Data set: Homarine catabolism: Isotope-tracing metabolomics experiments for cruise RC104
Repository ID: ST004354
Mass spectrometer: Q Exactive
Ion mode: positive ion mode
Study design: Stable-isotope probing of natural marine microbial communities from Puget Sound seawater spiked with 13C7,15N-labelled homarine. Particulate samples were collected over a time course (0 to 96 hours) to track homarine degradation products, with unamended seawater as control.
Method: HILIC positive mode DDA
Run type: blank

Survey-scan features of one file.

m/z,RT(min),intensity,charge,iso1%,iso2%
214.9017,22.84,9.2e3,-,-,-
235.9665,22.84,7.3e3,-,-,-
60.0644,22.84,6.6e3,-,-,-
219.9826,22.86,2.2e4,-,-,-
217.0073,22.86,2.1e4,-,-,-
200.9505,22.86,9.6e3,-,-,-
260.0010,22.86,7.9e3,-,-,-
112.0872,22.86,6.9e3,-,-,-
226.0529,22.86,6.6e3,-,-,-
161.0500,22.88,2.8e4,-,-,-
145.0187,22.88,1.4e4,-,-,-
255.9532,22.88,1.1e4,-,-,-
271.9308,22.88,8.3e3,-,-,-
237.9810,22.88,7.7e3,-,-,-
229.9497,22.88,7.3e3,-,-,-
218.9745,22.88,7.0e3,-,-,-
233.9675,22.88,5.4e3,-,-,-
102.0133,22.91,2.2e4,-,-,-
77.0392,22.91,1.4e4,-,-,-
221.0166,22.91,1.1e4,-,-,-
111.5410,22.91,7.1e3,-,-,-
197.0168,22.93,3.6e4,-,-,-
281.9450,22.93,8.0e3,-,-,-
149.0596,22.93,7.6e3,-,-,-
290.9753,22.93,6.4e3,-,-,-
181.0307,22.95,2.9e4,-,-,-
180.0026,22.95,1.7e4,-,-,-
297.9479,22.95,9.2e3,-,-,-
249.9805,22.95,6.0e3,-,-,-
228.9157,22.95,5.7e3,-,-,-
275.9400,22.98,1.4e4,-,-,-
201.0299,22.98,1.3e4,-,-,-
345.9155,22.98,8.6e3,-,-,-
484.8950,22.98,7.2e3,-,-,-
146.0367,22.98,7.2e3,-,-,-
102.5358,22.98,6.9e3,-,-,-
138.9871,22.98,5.6e3,-,-,-
174.0008,23.00,1.6e4,-,-,-
184.9612,23.00,8.5e3,-,-,-
193.1334,23.00,4.7e3,-,-,-
203.0064,23.02,8.3e3,-,-,-
319.9297,23.02,7.3e3,-,-,-
179.9966,23.02,7.2e3,-,-,-
318.8424,23.02,6.4e3,-,-,-
143.0550,23.02,5.4e3,-,-,-
222.9460,23.02,5.0e3,-,-,-
71.0691,23.02,5.0e3,-,-,-
144.0428,23.05,1.7e4,-,-,-
255.9414,23.05,1.1e4,-,-,-
259.9627,23.05,1.0e4,-,-,-
199.9959,23.07,3.1e4,-,-,-
260.9971,23.07,2.3e4,-,-,-
312.9999,23.07,1.8e4,-,-,-
341.9377,23.07,1.2e4,-,-,-
304.9868,23.07,1.1e4,-,-,-
137.9802,23.07,9.6e3,-,-,-
96.0560,23.07,6.8e3,-,-,-
450.9067,23.07,6.6e3,-,-,-
94.5470,23.10,1.4e4,-,-,-
283.9537,23.10,1.4e4,-,-,-
236.8933,23.10,1.1e4,-,-,-
156.9453,23.10,1.0e4,-,-,-
183.0284,23.10,1.0e4,-,-,-
167.0127,23.10,8.5e3,-,-,-
201.9934,23.10,5.6e3,-,-,-
242.9101,23.10,5.3e3,-,-,-
269.0101,23.10,5.0e3,-,-,-
219.9706,23.12,3.6e4,-,-,-
199.0059,23.12,1.8e4,-,-,-
405.8828,23.12,1.7e4,-,-,-
300.9652,23.12,1.7e4,-,-,-
199.0413,23.12,1.6e4,-,-,-
362.9270,23.12,1.4e4,-,-,-
378.9046,23.12,5.8e3,-,-,-
305.9400,23.12,5.2e3,-,-,-
98.9950,23.14,2.9e4,-,-,-
101.9846,23.14,2.8e4,-,-,-
214.9019,23.14,1.3e4,-,-,-
223.9865,23.14,1.1e4,-,-,-
104.9081,23.14,9.7e3,-,-,-
182.0315,23.14,9.7e3,-,-,-
188.9232,23.14,8.7e3,-,-,-
273.9638,23.14,8.3e3,-,-,-
190.9563,23.14,8.2e3,-,-,-
233.1222,23.14,7.4e3,-,-,-
115.9643,23.14,6.6e3,-,-,-
144.1018,23.14,6.2e3,-,-,-
88.0222,23.14,5.5e3,-,-,-
239.9639,23.17,3.6e4,1,18,-
181.0306,23.17,3.5e4,-,-,-
211.9518,23.17,3.0e4,-,-,-
173.9923,23.17,2.9e4,-,-,-
175.9810,23.17,2.5e4,-,-,-
174.9469,23.17,2.4e4,-,-,-
203.9932,23.17,2.3e4,-,-,-
281.9206,23.17,2.1e4,-,-,-
263.9101,23.17,1.4e4,-,-,-
273.9394,23.17,8.9e3,-,-,-
261.9126,23.17,6.6e3,-,-,-
314.9974,23.17,6.0e3,-,-,-
315.9206,23.17,5.9e3,-,-,-
215.9489,23.17,5.7e3,-,-,-
150.0266,23.17,5.5e3,-,-,-
255.9620,23.17,5.1e3,-,-,-
214.9393,23.19,3.2e4,-,-,-
231.9827,23.19,2.2e4,-,-,-
284.9877,23.19,2.0e4,-,-,-
321.9006,23.19,1.1e4,-,-,-
327.9434,23.19,1.1e4,-,-,-
166.0709,23.19,8.3e3,-,-,-
98.9887,23.19,5.4e3,-,-,-
406.9168,23.21,1.2e4,-,-,-
237.9870,23.21,7.4e3,-,-,-
145.9342,23.21,7.0e3,-,-,-
86.0969,23.21,6.1e3,-,-,-
114.5585,23.21,6.0e3,-,-,-
249.9489,23.21,5.0e3,-,-,-
274.9977,23.24,1.5e4,-,-,-
254.9191,23.24,1.2e4,-,-,-
204.9008,23.24,1.2e4,-,-,-
361.8929,23.24,9.8e3,-,-,-
403.8498,23.24,8.7e3,-,-,-
225.0204,23.24,8.6e3,-,-,-
318.9022,23.24,7.4e3,-,-,-
132.1019,23.24,7.1e3,-,-,-
107.0858,23.24,6.1e3,-,-,-
247.9829,23.26,3.2e4,-,-,-
198.9618,23.26,2.8e4,-,-,-
240.9980,23.26,2.0e4,-,-,-
328.9775,23.26,2.0e4,-,-,-
263.9604,23.26,2.0e4,-,-,-
140.0148,23.26,1.5e4,-,-,-
215.1454,23.26,1.1e4,-,-,-
196.9751,23.26,1.1e4,-,-,-
361.9189,23.26,1.1e4,-,-,-
195.9828,23.26,8.5e3,-,-,-
233.1203,23.26,8.1e3,-,-,-
303.9285,23.26,7.9e3,-,-,-
186.9608,23.26,6.4e3,-,-,-
206.9338,23.29,1.5e4,-,-,-
222.9169,23.29,1.2e4,-,-,-
299.9430,23.29,9.8e3,-,-,-
158.0148,23.29,9.3e3,-,-,-
193.9916,23.29,7.8e3,-,-,-
120.0326,23.29,7.6e3,-,-,-
217.9500,23.29,7.4e3,-,-,-
259.9387,23.29,6.8e3,-,-,-
187.1262,23.29,6.5e3,-,-,-
233.9713,23.29,6.1e3,-,-,-
151.0352,23.29,6.0e3,-,-,-
76.0763,23.29,5.7e3,-,-,-
344.9550,23.31,2.2e4,-,-,-
253.9646,23.31,1.9e4,-,-,-
168.0436,23.31,1.6e4,-,-,-
178.0140,23.31,9.1e3,-,-,-
337.9399,23.31,5.4e3,-,-,-
337.8779,23.33,9.9e3,-,-,-
218.9839,23.33,9.5e3,-,-,-
267.9761,23.33,8.2e3,-,-,-
101.0794,23.33,7.1e3,-,-,-
338.9016,23.33,5.8e3,-,-,-
159.0076,23.35,2.9e4,-,-,-
197.9718,23.35,1.3e4,-,-,-
349.9253,23.35,7.2e3,-,-,-
173.0167,23.35,6.5e3,-,-,-
120.0430,23.35,5.9e3,-,-,-
140.0667,23.35,5.7e3,-,-,-
97.0652,23.35,5.6e3,-,-,-
247.9602,23.37,2.4e4,-,-,-
182.0773,23.37,2.0e4,-,-,-
156.9826,23.37,1.4e4,-,-,-
167.0677,23.37,7.2e3,-,-,-
114.9555,23.37,7.0e3,-,-,-
105.0742,23.37,6.5e3,-,-,-
236.0738,23.40,2.8e4,-,-,-
172.9583,23.40,1.5e4,-,-,-
98.0604,23.40,8.3e3,-,-,-
365.8903,23.40,7.8e3,-,-,-
280.8866,23.42,9.9e3,-,-,-
181.1626,23.42,6.7e3,-,-,-
143.0550,23.42,6.1e3,-,-,-
223.0501,23.42,5.8e3,-,-,-
200.9593,23.42,5.3e3,-,-,-
216.0947,23.44,3.4e4,-,-,-
132.9658,23.44,1.7e4,-,-,-
126.0413,23.44,1.0e4,-,-,-
112.9314,23.44,9.6e3,-,-,-
425.8575,23.44,8.7e3,-,-,-
288.9240,23.44,7.2e3,-,-,-
352.8888,23.44,6.6e3,-,-,-
111.0807,23.44,5.3e3,-,-,-
236.0740,23.47,2.7e4,-,-,-
148.9434,23.47,1.2e4,-,-,-
192.9575,23.47,9.5e3,-,-,-
258.9285,23.47,7.9e3,-,-,-
77.0392,23.49,2.0e4,-,-,-
84.0119,23.49,1.6e4,-,-,-
137.0501,23.49,1.3e4,-,-,-
83.0151,23.49,1.0e4,-,-,-
264.9091,23.49,9.8e3,-,-,-
